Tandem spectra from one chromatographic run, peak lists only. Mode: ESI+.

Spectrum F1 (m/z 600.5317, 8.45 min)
262.2115 (105) / 293.1345 (31) / 600.5297 (1000)

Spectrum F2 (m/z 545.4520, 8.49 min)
543.3827 (259) / 545.4542 (1000)

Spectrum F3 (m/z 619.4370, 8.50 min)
475.9880 (47) / 540.0009 (133) / 617.4316 (45) / 619.4383 (1000)

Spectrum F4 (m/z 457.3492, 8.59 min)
197.0801 (56) / 255.1126 (60) / 261.1317 (51) / 457.3485 (1000)

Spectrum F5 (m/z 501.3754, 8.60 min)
501.3754 (1000)

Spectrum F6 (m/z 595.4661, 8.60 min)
195.0969 (33) / 257.1490 (121) / 313.2063 (55) / 327.2250 (295) / 328.2288 (47) / 383.2867 (1000) / 384.2948 (175) / 385.2997 (45) / 592.4131 (36) / 593.3989 (42) / 593.5046 (71) / 595.4694 (336)

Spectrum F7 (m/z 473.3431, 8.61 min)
471.3275 (58) / 473.3427 (1000)

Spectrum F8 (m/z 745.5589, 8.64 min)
251.1214 (74) / 293.1717 (323) / 294.1780 (20) / 365.1953 (41) / 407.2415 (126) / 408.2418 (47) / 409.2480 (22) / 475.3830 (44) / 476.3777 (22) / 589.4437 (152) / 590.4420 (40) / 703.5162 (51) / 704.5039 (26) / 742.6334 (23) / 745.5574 (1000)

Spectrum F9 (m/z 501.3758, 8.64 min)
251.1236 (57) / 501.3727 (1000)

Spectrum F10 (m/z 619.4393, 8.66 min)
393.9649 (70) / 477.9855 (65) / 540.0038 (165) / 617.4310 (76) / 619.4391 (1000)

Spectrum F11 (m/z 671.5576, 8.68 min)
475.3781 (12) / 629.5093 (46) / 630.5104 (22) / 669.5703 (7) / 671.5587 (1000)

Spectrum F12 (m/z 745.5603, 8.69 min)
252.1296 (55) / 293.1709 (197) / 365.1925 (64) / 407.2455 (151) / 475.3727 (69) / 589.4519 (134) / 590.4497 (51) / 745.5559 (1000)

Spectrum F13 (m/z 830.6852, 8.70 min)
159.1186 (51) / 161.1360 (37) / 199.1447 (33) / 245.1531 (58) / 303.2274 (35) / 319.2432 (39) / 337.2527 (203) / 338.2573 (84) / 355.2643 (147) / 356.2685 (35) / 397.3094 (1000) / 398.3120 (207) / 415.3183 (103) / 416.3188 (43)

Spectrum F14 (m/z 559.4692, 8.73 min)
195.0949 (31) / 517.4212 (24) / 559.4693 (1000)

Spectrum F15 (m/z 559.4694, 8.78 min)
517.4154 (59) / 557.4080 (51) / 559.4686 (1000)

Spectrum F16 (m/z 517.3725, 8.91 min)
295.1501 (47) / 515.3575 (86) / 515.4504 (48) / 517.3712 (1000)

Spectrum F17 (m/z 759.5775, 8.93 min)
251.1240 (45) / 307.1888 (204) / 308.1936 (45) / 339.1794 (14) / 421.2557 (152) / 422.2616 (43) / 475.3766 (47) / 476.3837 (11) / 589.4460 (103) / 590.4478 (27) / 591.4559 (12) / 757.6345 (11) / 759.5773 (1000)

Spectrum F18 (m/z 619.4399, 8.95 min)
153.0530 (57) / 617.4224 (104) / 619.4407 (1000)

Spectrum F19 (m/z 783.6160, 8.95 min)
181.0821 (42) / 295.1509 (62) / 781.7034 (70) / 781.7448 (77) / 783.6133 (1000)

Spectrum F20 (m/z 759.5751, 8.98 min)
251.1263 (41) / 307.1874 (254) / 308.1918 (52) / 421.2581 (133) / 422.2651 (37) / 475.3754 (58) / 589.4424 (86) / 590.4453 (32) / 591.4591 (9) / 757.4264 (11) / 757.6414 (21) / 759.5764 (1000)

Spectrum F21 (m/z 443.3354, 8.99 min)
443.3340 (1000)

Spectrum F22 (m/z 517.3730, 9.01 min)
197.0755 (54) / 515.3605 (139) / 515.4538 (49) / 517.3710 (1000)

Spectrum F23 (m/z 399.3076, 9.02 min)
197.0792 (50) / 399.3066 (1000)

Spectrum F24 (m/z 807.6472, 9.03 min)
225.1128 (39) / 469.3272 (949) / 470.3327 (299) / 471.3306 (38) / 487.3383 (100) / 488.3432 (74) / 807.6479 (1000)

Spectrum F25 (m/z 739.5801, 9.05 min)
179.0677 (57) / 209.0759 (51) / 737.5017 (120) / 739.5833 (1000)

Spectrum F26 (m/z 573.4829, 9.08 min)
237.1085 (30) / 311.1481 (35) / 573.4822 (1000)

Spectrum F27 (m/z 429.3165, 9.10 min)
427.2972 (58) / 429.3153 (1000)

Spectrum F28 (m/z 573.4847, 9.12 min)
235.1253 (27) / 531.4422 (64) / 532.4362 (38) / 571.4524 (23) / 573.4829 (1000)

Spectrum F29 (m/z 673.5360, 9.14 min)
237.1077 (27) / 253.1090 (24) / 335.2191 (152) / 336.2169 (60) / 361.3092 (51) / 475.3795 (53) / 503.4117 (32) / 671.5923 (323) / 673.5377 (1000)

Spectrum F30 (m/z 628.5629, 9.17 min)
164.0783 (17) / 195.0991 (15) / 237.1054 (16) / 290.2443 (54) / 291.2517 (31) / 625.5132 (15) / 626.5370 (13) / 628.5611 (1000)

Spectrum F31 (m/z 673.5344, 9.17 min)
323.1495 (26) / 335.2152 (141) / 335.2875 (28) / 336.2277 (62) / 361.3102 (40) / 475.3679 (34) / 670.5984 (29) / 671.5937 (427) / 673.5366 (1000)

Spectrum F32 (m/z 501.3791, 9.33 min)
181.0801 (62) / 499.3544 (44) / 501.3749 (1000)

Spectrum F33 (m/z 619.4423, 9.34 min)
149.1311 (75) / 151.1106 (67) / 151.1495 (63) / 161.1310 (65) / 163.1445 (61) / 179.1433 (74) / 245.2249 (90) / 263.2383 (105) / 321.3134 (51) / 477.9872 (46) / 616.5563 (60) / 617.4194 (71) / 619.4388 (1000)

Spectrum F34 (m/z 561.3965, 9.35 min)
559.3278 (54) / 559.4255 (115) / 561.3985 (1000)

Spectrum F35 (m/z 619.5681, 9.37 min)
147.1148 (438) / 149.1303 (356) / 151.1099 (300) / 151.1462 (253) / 153.1299 (315) / 161.1320 (572) / 163.1488 (405) / 165.1275 (403) / 165.1635 (208) / 175.1478 (472) / 176.1530 (197) / 179.1433 (268) / 181.1596 (226) / 189.1608 (280) / 245.2276 (660) / 263.2391 (1000) / 264.2383 (197) / 540.0153 (179) / 617.4649 (208)

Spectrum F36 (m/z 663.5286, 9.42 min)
306.2067 (138) / 325.2112 (1000) / 326.2158 (180) / 383.2910 (749) / 384.2960 (238) / 661.4497 (40) / 663.5326 (657)

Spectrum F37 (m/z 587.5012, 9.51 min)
587.4223 (67) / 587.5024 (1000)

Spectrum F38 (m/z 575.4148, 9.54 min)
197.0801 (39) / 573.4036 (52) / 575.4141 (1000)

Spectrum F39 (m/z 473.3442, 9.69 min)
471.3265 (73) / 471.3612 (46) / 473.3450 (1000)

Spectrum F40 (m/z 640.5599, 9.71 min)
237.1080 (39) / 302.2433 (428) / 303.2487 (99) / 383.2866 (160) / 384.2905 (74) / 638.5201 (41) / 640.5604 (1000)

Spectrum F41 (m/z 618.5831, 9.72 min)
161.1307 (193) / 165.1632 (261) / 179.1771 (261) / 189.1633 (133) / 198.1814 (138) / 221.1909 (197) / 245.2246 (625) / 263.2344 (1000) / 264.2379 (297) / 280.2635 (653) / 281.2671 (164) / 282.2789 (352) / 338.3419 (149) / 539.9970 (185) / 615.5259 (164)

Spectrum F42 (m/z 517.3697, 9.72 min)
181.0817 (51) / 514.3622 (47) / 515.3151 (49) / 515.3552 (144) / 517.3694 (1000)

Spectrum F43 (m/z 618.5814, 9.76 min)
147.1159 (364) / 175.1481 (394) / 245.2233 (769) / 263.2325 (1000) / 280.2552 (674) / 539.9939 (420) / 615.5364 (617) / 616.5471 (348)

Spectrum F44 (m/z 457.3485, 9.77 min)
195.0985 (60) / 267.1180 (50) / 457.3470 (1000)

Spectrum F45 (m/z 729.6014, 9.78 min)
235.1324 (58) / 237.1107 (54) / 615.5338 (220) / 616.5423 (105) / 729.6009 (1000)

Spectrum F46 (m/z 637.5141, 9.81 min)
299.1896 (60) / 329.1574 (55) / 383.2878 (1000) / 384.2901 (313) / 385.2973 (53) / 634.4495 (116) / 637.5103 (267)

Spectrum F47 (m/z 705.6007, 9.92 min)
352.3551 (32) / 363.2449 (21) / 364.2567 (25) / 426.4289 (50) / 637.5206 (28) / 702.5693 (263) / 703.5764 (145) / 705.5984 (1000)

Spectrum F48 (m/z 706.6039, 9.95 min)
352.3549 (48) / 703.5698 (176) / 704.5940 (49) / 706.6011 (1000)

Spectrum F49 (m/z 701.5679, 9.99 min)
209.0827 (33) / 363.2493 (159) / 363.2872 (33) / 364.2520 (40) / 503.4131 (43) / 701.5673 (1000)

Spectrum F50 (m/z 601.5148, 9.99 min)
238.1117 (56) / 543.4150 (56) / 599.4560 (68) / 601.5140 (1000)

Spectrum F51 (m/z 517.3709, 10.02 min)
515.3514 (119) / 517.3707 (1000)

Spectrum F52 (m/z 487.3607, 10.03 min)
486.3266 (28) / 487.3611 (1000)

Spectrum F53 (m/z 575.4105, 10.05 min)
195.0962 (29) / 573.3873 (31) / 575.4121 (1000)

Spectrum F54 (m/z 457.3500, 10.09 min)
457.3503 (1000)

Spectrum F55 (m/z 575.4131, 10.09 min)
573.3303 (46) / 573.3943 (90) / 575.4124 (1000)

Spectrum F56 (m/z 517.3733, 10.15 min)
515.3568 (119) / 517.3696 (1000)

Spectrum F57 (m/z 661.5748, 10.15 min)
327.2276 (172) / 328.2337 (45) / 383.2926 (116) / 661.5746 (1000)

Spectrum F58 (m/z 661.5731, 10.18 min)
327.2264 (129) / 383.2904 (88) / 661.5735 (1000)

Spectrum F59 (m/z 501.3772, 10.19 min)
195.0951 (61) / 295.1464 (48) / 501.3758 (1000)

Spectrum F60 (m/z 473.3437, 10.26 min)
471.3271 (75) / 473.3428 (1000)

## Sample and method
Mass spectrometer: maXis
Study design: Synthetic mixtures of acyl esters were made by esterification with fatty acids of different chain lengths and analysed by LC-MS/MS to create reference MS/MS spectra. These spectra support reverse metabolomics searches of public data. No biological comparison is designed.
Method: LC-MS/MS, maXis Q-ToF, positive mode
Run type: standard
Material: synthetic acyl ester mixture with fatty acid C22:1
Title: Synthetic mixtures of acyl esters
Repository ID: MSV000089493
